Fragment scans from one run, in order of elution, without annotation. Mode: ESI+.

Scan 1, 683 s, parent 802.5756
90.978 34
98.099 34
138.101 29
158.961 36
176.159 29
184.073 100
213.016 29
226.951 44
227.955 30
239.918 26
362.927 74
388.848 24
395.093 29
465.212 30
498.915 32
510.303 36
545.235 24
552.892 28
570.859 28
619.553 27
620.499 25
732.494 27
732.508 36
744.506 30
780.555 29
800.539 40
800.590 26
802.575 57

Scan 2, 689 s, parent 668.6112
151.146 23
173.110 33
226.951 57
227.054 29
227.957 29
242.916 23
296.148 24
312.337 23
313.294 23
316.216 23
362.924 37
368.262 22
430.911 38
468.357 27
481.280 25
498.900 55
500.898 23
512.408 25
566.881 34
594.237 25
633.382 24
634.880 21
637.609 29
655.537 28
665.439 24
666.465 26
666.638 100
668.605 80

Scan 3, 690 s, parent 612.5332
133.993 14
143.108 14
158.959 12
161.057 17
206.083 13
227.964 13
251.115 13
251.248 21
256.273 21
258.282 13
270.975 14
271.240 13
275.125 19
276.195 13
313.270 16
347.191 14
347.305 17
359.249 15
385.201 12
419.308 14
435.272 17
456.000 18
501.477 14
516.826 14
573.414 15
609.348 19
609.407 13
612.526 100

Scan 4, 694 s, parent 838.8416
141.093 9
184.073 7
198.956 10
226.952 55
227.957 7
232.961 8
294.936 24
304.201 8
330.218 8
338.232 9
362.928 68
363.930 8
364.930 7
376.888 8
384.272 8
430.915 100
432.918 16
436.663 8
498.896 17
500.909 9
566.893 20
639.152 8
639.489 7
702.851 19
764.352 8
766.470 11
767.481 19
835.641 10

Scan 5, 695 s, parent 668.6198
128.917 49
157.124 43
158.960 40
159.961 39
226.948 91
227.951 31
362.922 91
363.313 49
378.280 41
430.928 60
431.355 33
465.211 37
466.284 52
497.294 45
497.374 37
498.928 42
532.437 32
575.507 38
600.538 52
601.507 45
601.553 37
649.278 34
664.172 33
665.508 43
665.582 37
666.515 40
666.633 100
666.783 34

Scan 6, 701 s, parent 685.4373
97.066 22
146.984 21
169.153 18
217.132 19
219.214 20
223.264 19
226.950 38
278.192 22
282.271 17
311.260 65
311.286 22
325.264 21
326.269 20
359.046 17
375.207 19
378.276 21
380.814 16
410.453 22
429.081 20
455.457 17
505.329 16
528.343 19
547.510 20
619.536 25
644.327 19
683.554 21
683.627 23
685.432 100

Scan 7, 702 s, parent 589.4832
108.079 15
117.090 17
141.159 26
226.948 20
247.125 19
259.082 17
266.131 24
270.971 19
285.239 19
331.195 15
332.224 27
333.247 20
351.097 21
388.029 14
428.329 12
453.426 12
467.333 18
502.886 16
503.403 19
513.399 20
573.567 12
581.737 21
582.658 12
587.324 16
587.368 14
587.444 20
587.501 20
589.484 100

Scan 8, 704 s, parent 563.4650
95.909 4
138.125 5
153.027 6
158.962 23
218.917 6
226.951 100
249.111 6
263.135 4
264.272 11
282.899 6
285.243 10
311.175 5
313.305 7
317.172 4
343.126 5
357.145 5
362.928 5
387.284 5
389.232 6
431.959 5
434.273 5
446.922 4
461.312 5
517.377 4
561.310 8
561.354 11
561.509 4
563.461 17

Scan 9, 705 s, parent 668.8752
158.959 65
200.947 33
226.948 64
283.267 64
345.285 38
363.916 42
399.211 34
407.018 42
430.911 99
452.896 34
465.216 61
470.447 34
498.924 37
532.871 38
549.316 34
550.384 41
566.881 45
566.928 43
597.539 33
598.482 45
609.461 51
634.870 38
649.406 42
663.727 36
665.526 47
665.581 61
666.519 90
666.634 100

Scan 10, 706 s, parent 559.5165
113.062 27
158.965 80
189.168 20
199.164 16
226.949 63
231.924 21
259.118 23
265.078 18
298.914 24
311.291 20
318.275 24
359.005 20
363.162 16
381.246 17
384.211 16
386.811 26
415.254 17
419.264 16
423.166 21
498.445 28
499.378 23
537.701 22
539.636 20
556.331 18
556.402 22
556.805 22
557.411 21
559.520 100

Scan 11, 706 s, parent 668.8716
135.003 37
161.128 24
164.971 27
226.950 100
235.729 25
294.944 41
312.306 30
327.046 27
362.965 28
401.309 37
430.955 26
511.414 33
526.502 33
531.186 26
532.498 26
568.880 29
599.354 29
599.398 25
611.737 25
634.881 25
643.101 32
665.383 27
665.505 38
665.611 30
666.498 31
666.539 33
666.631 41
666.795 24

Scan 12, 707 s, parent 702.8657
62.940 6
101.922 8
113.128 6
158.962 13
160.979 7
170.192 7
176.038 6
184.063 7
195.034 6
196.247 6
220.994 8
226.133 7
226.950 100
227.953 9
243.949 6
295.952 9
350.996 7
361.209 7
362.927 38
428.382 8
430.915 17
432.919 7
509.477 8
559.399 7
563.452 7
563.532 9
699.586 6
700.617 6

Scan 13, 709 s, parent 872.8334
168.202 23
213.109 30
226.951 100
242.922 28
345.248 26
362.924 68
430.911 23
431.926 34
446.313 38
498.922 32
500.351 39
561.386 28
566.902 30
583.494 23
601.055 26
604.527 30
702.871 30
732.486 26
737.576 33
770.847 36
773.515 29
802.570 88
803.600 26
819.341 27
828.790 32
869.685 26
869.747 37
869.867 25

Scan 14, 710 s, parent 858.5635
158.961 61
226.952 100
266.196 36
286.989 35
294.945 36
310.895 34
318.935 39
334.246 33
344.225 35
362.928 62
369.202 35
378.898 44
393.041 34
395.074 34
430.911 35
434.335 40
437.196 40
447.901 44
453.888 34
498.902 33
611.540 34
706.833 34
720.536 49
729.485 34
790.580 72
791.575 82
856.677 50
856.747 35

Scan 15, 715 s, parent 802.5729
137.110 22
158.968 52
195.103 26
226.952 90
227.960 22
256.954 30
263.190 22
270.968 25
280.239 25
289.826 26
313.161 25
355.245 33
362.929 51
393.044 25
395.971 22
409.224 31
430.922 25
438.231 25
463.184 22
465.224 30
566.912 37
619.494 28
635.106 29
732.497 37
743.485 32
798.572 25
800.699 23
802.573 100

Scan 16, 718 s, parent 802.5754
115.074 39
142.934 41
158.130 38
184.070 45
226.950 83
227.953 39
228.961 36
242.930 47
249.174 38
285.064 38
294.937 45
295.939 39
303.220 34
362.927 83
409.276 50
430.917 100
457.440 38
461.106 43
465.228 39
566.888 50
573.166 40
598.530 38
634.852 40
668.468 34
733.486 36
738.563 34
744.508 76
802.586 52

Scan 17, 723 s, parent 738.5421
90.978 23
97.064 19
158.963 31
164.010 17
165.165 24
170.052 21
184.072 40
226.950 100
263.122 16
294.937 26
295.950 17
343.266 18
361.281 18
362.928 18
430.907 25
432.034 17
464.967 18
565.541 18
597.469 16
624.823 17
678.541 17
695.482 21
696.488 25
696.518 17
697.494 22
735.492 26
735.585 18
738.542 59

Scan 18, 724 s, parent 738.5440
146.002 19
158.963 27
164.018 26
184.073 23
193.086 22
226.949 55
267.184 19
294.286 21
352.358 19
362.926 89
365.223 19
378.296 25
430.912 37
431.930 25
465.233 23
498.883 18
506.940 18
552.477 19
570.394 20
572.182 22
575.555 20
577.117 19
641.629 21
655.447 20
695.494 47
696.521 19
735.342 18
738.535 100

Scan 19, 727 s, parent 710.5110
162.910 43
164.007 52
179.067 51
185.076 47
207.249 54
218.914 49
226.955 54
254.289 48
296.326 49
301.208 39
337.274 53
338.293 55
362.279 47
362.920 57
422.912 60
423.509 100
430.912 57
447.982 45
481.481 39
509.491 43
510.568 45
547.509 44
655.461 52
667.479 46
702.808 45
707.459 52
707.634 72
708.456 61

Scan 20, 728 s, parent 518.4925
130.157 21
158.961 30
175.039 13
204.982 18
221.112 20
226.955 21
227.945 20
235.121 15
242.925 15
261.116 20
263.122 14
269.150 8
303.064 18
303.119 16
306.087 21
322.764 20
347.250 9
348.901 16
363.120 21
387.249 18
466.864 18
474.883 19
476.388 15
502.493 14
503.260 14
515.460 10
516.423 20
518.494 100

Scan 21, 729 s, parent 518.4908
120.987 12
158.969 23
176.934 9
226.953 22
227.949 14
243.946 17
292.147 23
298.896 18
305.896 20
308.102 16
386.170 10
390.249 20
404.206 18
407.247 19
416.105 17
430.451 18
435.720 20
451.314 10
457.254 12
459.342 15
509.616 9
510.524 18
510.888 12
512.823 9
515.470 16
516.396 16
516.477 14
518.491 100

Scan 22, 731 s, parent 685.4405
90.980 20
125.142 24
158.969 20
163.935 24
219.206 29
226.949 42
227.949 36
233.228 22
238.141 20
243.940 21
260.949 23
311.268 42
312.257 19
327.275 20
349.065 27
378.268 20
381.195 22
434.878 25
465.207 27
502.921 25
575.364 27
586.544 20
617.427 21
681.938 23
682.614 22
683.605 31
683.644 30
685.441 100

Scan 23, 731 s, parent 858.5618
226.948 100
243.936 32
266.047 27
270.976 27
362.930 56
370.192 30
433.221 30
441.385 31
447.903 27
448.892 28
460.428 27
500.370 26
502.899 25
583.893 27
676.640 27
719.650 27
725.462 34
731.498 33
789.545 42
789.589 29
790.562 66
791.568 56
850.975 28
854.856 25
855.191 36
855.761 33
856.175 30
856.694 28

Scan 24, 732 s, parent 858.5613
158.961 20
226.946 42
242.919 16
294.937 19
311.926 17
362.921 27
363.696 16
376.788 21
379.906 17
405.247 17
430.930 16
447.913 16
450.875 17
458.360 19
459.357 17
513.354 17
515.903 18
570.859 17
731.500 17
733.514 17
769.740 17
790.576 100
791.572 41
791.703 19
832.859 17
854.673 19
856.170 18
856.548 30

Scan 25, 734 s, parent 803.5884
133.083 33
181.093 34
184.072 35
187.030 29
190.151 28
225.179 34
226.948 100
251.131 33
267.128 28
294.933 58
305.239 33
362.928 36
430.931 30
450.335 31
465.188 31
482.228 30
634.870 30
640.544 31
732.480 40
733.505 28
734.532 46
743.488 42
744.497 28
793.041 32
800.468 33
801.620 30
801.712 29
803.592 82

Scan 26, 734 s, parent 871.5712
98.851 31
107.994 24
158.981 21
226.951 100
279.094 19
297.095 19
324.937 20
327.002 22
352.894 20
362.924 33
398.044 20
430.904 38
431.909 21
498.895 32
532.892 19
533.291 20
535.784 21
635.883 19
667.179 19
684.803 19
702.867 30
733.528 19
737.565 22
802.501 20
802.565 26
869.578 20
869.844 29
871.580 48

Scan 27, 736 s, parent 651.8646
109.105 19
117.140 18
158.963 19
175.166 19
200.953 19
201.060 25
226.953 100
227.952 27
242.943 32
243.933 23
264.269 21
311.007 29
311.298 22
311.923 18
326.312 25
362.918 34
365.257 20
400.942 18
471.881 30
506.331 19
515.755 18
518.482 25
519.497 20
585.576 25
636.666 20
648.499 22
649.472 18
649.672 17

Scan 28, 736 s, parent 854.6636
158.961 43
164.932 16
226.951 36
269.964 18
311.928 21
322.197 15
362.921 50
400.970 16
434.874 19
444.890 17
447.917 22
447.960 16
448.897 19
463.065 17
463.129 15
465.224 16
498.895 16
515.901 17
568.306 20
583.894 18
585.576 17
675.818 19
714.558 20
726.458 21
784.511 17
790.573 44
852.758 16
854.662 100

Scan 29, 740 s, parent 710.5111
151.148 37
184.068 32
203.175 32
226.948 38
242.925 34
277.195 36
333.250 36
335.309 34
346.753 30
362.937 29
369.203 32
399.064 30
417.941 34
430.914 37
439.257 34
444.089 33
467.922 32
509.105 32
547.506 30
569.478 50
599.797 35
607.379 40
655.459 54
664.465 52
707.492 40
707.547 30
708.459 40
710.504 100

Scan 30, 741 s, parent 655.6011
158.965 22
193.075 23
226.950 58
256.088 22
295.153 21
301.210 22
313.073 28
315.001 19
315.280 24
316.984 30
328.323 19
345.181 20
362.946 21
451.353 20
475.339 19
519.510 19
523.253 28
544.929 22
587.488 28
589.442 19
591.486 100
592.491 51
593.428 19
603.402 28
620.916 23
636.641 22
653.589 46
655.596 58

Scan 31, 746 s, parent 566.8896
108.130 8
158.965 59
178.982 7
195.070 6
226.951 100
227.753 6
228.949 10
255.070 6
283.274 6
284.297 7
294.936 12
311.311 6
318.225 7
351.223 10
362.934 6
366.897 7
375.192 10
421.347 9
433.266 9
523.398 7
532.350 9
534.551 8
551.551 6
563.397 7
564.366 11
564.401 7
564.434 7
565.340 6

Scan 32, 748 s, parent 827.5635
123.044 28
215.102 38
226.962 34
235.124 27
247.131 29
258.132 25
276.814 29
347.298 30
362.926 32
384.284 24
390.340 27
420.876 30
447.318 30
462.953 34
503.318 25
521.026 29
649.071 30
652.616 29
670.641 39
759.580 74
760.517 28
760.570 100
761.571 39
761.689 27
762.576 34
769.547 28
824.809 27
825.753 27

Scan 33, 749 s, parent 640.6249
181.050 8
226.949 12
229.956 8
232.900 7
242.922 6
283.258 8
303.113 7
311.312 9
312.292 6
312.323 13
313.336 8
354.343 10
355.336 7
368.900 7
373.172 8
377.155 12
378.911 8
405.147 7
429.453 11
439.139 8
509.994 7
557.157 7
574.577 10
596.096 15
599.480 8
637.557 7
638.429 6
640.623 100

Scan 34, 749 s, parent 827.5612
226.951 44
257.063 22
263.132 19
275.201 21
292.167 27
347.269 19
362.927 59
421.870 22
422.891 23
423.056 23
428.889 21
430.922 24
449.394 25
488.886 22
490.871 19
583.474 18
591.487 24
629.240 18
695.620 23
750.505 19
759.572 100
760.570 62
761.570 20
761.580 21
761.603 38
766.180 20
823.664 23
824.575 20

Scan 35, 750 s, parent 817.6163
130.049 19
158.959 17
172.977 24
184.071 34
216.918 17
226.949 66
227.961 23
265.962 24
270.978 17
271.977 18
294.938 15
378.957 16
381.292 16
406.938 19
435.903 14
475.925 14
477.292 18
503.051 17
593.506 15
634.896 15
694.796 18
702.862 18
747.385 16
752.593 15
755.504 18
770.403 20
814.558 16
817.612 100

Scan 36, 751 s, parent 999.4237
136.020 27
158.964 35
190.231 21
226.952 100
247.088 21
294.934 38
362.923 93
378.887 21
430.913 31
431.926 32
447.898 20
474.285 19
498.899 16
529.019 23
566.870 18
592.493 18
595.877 17
657.806 18
687.637 17
702.856 19
703.494 30
715.531 20
739.522 19
759.604 23
856.688 22
934.599 25
995.495 20
996.834 19

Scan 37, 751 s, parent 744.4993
120.963 54
164.005 57
171.112 42
177.069 43
184.079 38
185.075 44
197.975 45
226.952 85
242.930 42
270.978 36
295.703 45
336.924 39
362.927 100
430.930 72
447.902 52
453.154 39
479.215 37
581.511 37
582.864 40
603.474 61
646.778 35
672.641 40
684.454 38
684.506 36
703.468 45
741.547 40
741.605 38
744.493 80

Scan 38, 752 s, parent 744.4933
111.116 15
120.968 24
145.994 16
147.119 18
158.879 18
164.008 40
184.072 100
210.818 15
226.951 77
228.950 16
236.847 15
269.952 16
279.269 15
362.922 39
403.207 17
415.164 17
461.281 18
493.253 15
583.502 15
603.473 28
604.526 15
620.439 17
701.450 40
702.457 41
741.383 19
741.638 34
742.693 19
744.500 26

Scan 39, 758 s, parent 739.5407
120.961 22
146.002 28
158.963 43
164.009 52
184.072 57
185.071 31
203.184 22
226.951 100
226.995 23
230.110 24
294.949 25
311.256 23
328.919 23
330.251 21
336.727 22
368.877 21
401.919 21
404.907 21
430.907 31
437.878 22
441.072 22
518.346 23
543.398 22
575.536 21
583.422 25
728.594 26
737.484 21
739.546 27

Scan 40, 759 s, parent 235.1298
104.132 4
151.858 65
153.870 25
155.860 41
169.793 42
181.870 31
197.877 100
199.883 36
211.810 10

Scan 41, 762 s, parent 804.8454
158.962 38
211.827 33
226.953 81
274.074 38
306.248 31
330.233 30
362.928 100
363.928 36
364.932 35
378.907 39
398.910 39
429.742 30
430.915 30
445.389 34
566.895 52
601.328 30
603.305 34
608.416 29
669.180 29
678.012 35
702.876 61
704.582 34
741.536 35
745.419 32
770.376 32
790.987 30
802.468 37
802.719 45

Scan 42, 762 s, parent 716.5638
91.050 19
120.966 21
120.992 23
146.117 23
147.986 23
158.963 29
159.976 24
184.072 39
226.950 46
242.924 26
244.933 19
293.266 25
307.973 21
339.291 100
362.923 24
380.923 20
429.408 22
430.922 24
446.889 24
453.337 19
466.212 25
486.180 31
577.529 20
656.465 30
713.522 19
713.622 19
714.526 33
714.570 20

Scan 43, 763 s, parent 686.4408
107.967 29
158.962 27
163.152 32
165.119 23
193.078 23
216.923 30
219.212 30
230.928 22
267.209 24
311.245 28
333.265 26
335.145 34
336.920 29
363.928 24
376.267 24
413.205 28
483.378 27
547.495 29
586.495 29
617.508 100
618.506 75
619.515 69
659.624 26
682.629 24
683.500 36
683.559 85
684.587 59
686.441 54

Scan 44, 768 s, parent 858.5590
135.119 18
138.862 13
158.961 28
162.991 13
175.959 19
184.073 16
225.932 13
226.951 100
227.973 13
229.004 15
284.917 15
294.938 21
362.927 16
411.949 14
430.924 13
434.886 15
447.919 15
498.912 18
585.162 13
608.940 16
639.866 14
724.438 13
731.480 14
732.499 22
783.665 18
788.522 22
790.571 35
856.694 14

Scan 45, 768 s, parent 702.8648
158.963 11
159.969 4
195.005 4
226.951 100
227.951 7
228.953 4
245.929 4
294.940 11
340.313 5
362.924 37
430.913 9
591.489 4
633.558 5

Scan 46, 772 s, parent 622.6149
158.961 29
168.959 27
175.042 40
216.160 25
216.932 25
219.863 27
226.013 30
226.949 31
227.952 23
281.937 20
294.965 28
300.287 32
300.918 26
308.801 21
311.294 23
329.919 27
355.175 25
356.355 35
448.733 22
456.132 22
503.386 25
532.333 28
557.336 26
619.361 21
620.434 36
620.485 22
620.574 31
622.612 100

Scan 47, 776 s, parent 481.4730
128.958 27
158.962 20
176.955 31
189.877 37
208.905 30
212.239 28
226.252 24
227.970 37
234.143 23
240.233 55
241.236 28
242.188 26
242.246 100
243.247 27
254.242 29
263.125 32
275.086 18
279.268 30
295.071 15
296.292 29
319.191 30
321.166 26
333.178 34
340.178 30
351.168 26
371.131 42
451.464 32
479.281 34

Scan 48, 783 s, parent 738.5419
104.106 22
137.096 19
146.984 23
155.175 19
158.961 36
164.006 62
184.070 63
226.950 100
229.019 22
295.943 20
331.278 19
361.270 22
362.925 53
363.926 26
366.901 20
430.912 49
441.234 28
458.236 18
537.908 20
597.642 18
599.545 28
605.507 21
641.155 18
693.501 33
695.497 45
696.496 27
697.561 19
738.536 66

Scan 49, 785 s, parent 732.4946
97.064 28
111.114 53
113.132 26
124.837 24
135.056 22
150.094 26
158.962 40
160.964 23
164.003 46
184.072 27
226.952 100
326.283 22
339.301 22
362.928 39
378.903 33
430.914 40
473.043 26
498.887 36
498.919 25
549.521 29
557.805 24
566.893 35
575.111 30
589.529 34
591.469 30
595.513 24
689.437 27
730.522 23

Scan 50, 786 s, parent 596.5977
135.001 28
146.986 34
158.977 17
177.087 17
226.950 87
256.964 23
284.911 22
287.215 24
294.932 46
311.285 22
312.318 29
313.321 19
314.345 23
329.088 21
330.327 19
331.343 24
352.895 20
362.915 18
412.288 18
417.401 18
430.918 27
466.861 22
494.248 19
495.257 19
509.163 19
516.695 25
593.355 21
596.596 100

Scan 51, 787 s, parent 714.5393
97.100 18
108.098 17
109.102 35
113.136 19
120.966 29
135.078 18
158.964 29
164.003 28
176.152 21
182.018 17
184.073 40
226.950 83
236.912 18
240.974 18
293.282 24
330.281 18
337.278 20
339.288 100
340.294 35
469.345 17
531.481 22
549.543 17
647.560 41
650.589 17
655.473 41
656.471 20
711.493 22
714.533 49

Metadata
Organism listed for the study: Bryozoan and Tunicates
Mass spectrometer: maXis
Preparation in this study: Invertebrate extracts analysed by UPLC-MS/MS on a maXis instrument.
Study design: Extracts of bryozoan and tunicate invertebrates from a reef were profiled by UPLC-MS/MS for molecular networking.
Run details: method: UPLC-MS/MS, maXis; material: invertebrate extract (bryozoan or tunicate)
Title: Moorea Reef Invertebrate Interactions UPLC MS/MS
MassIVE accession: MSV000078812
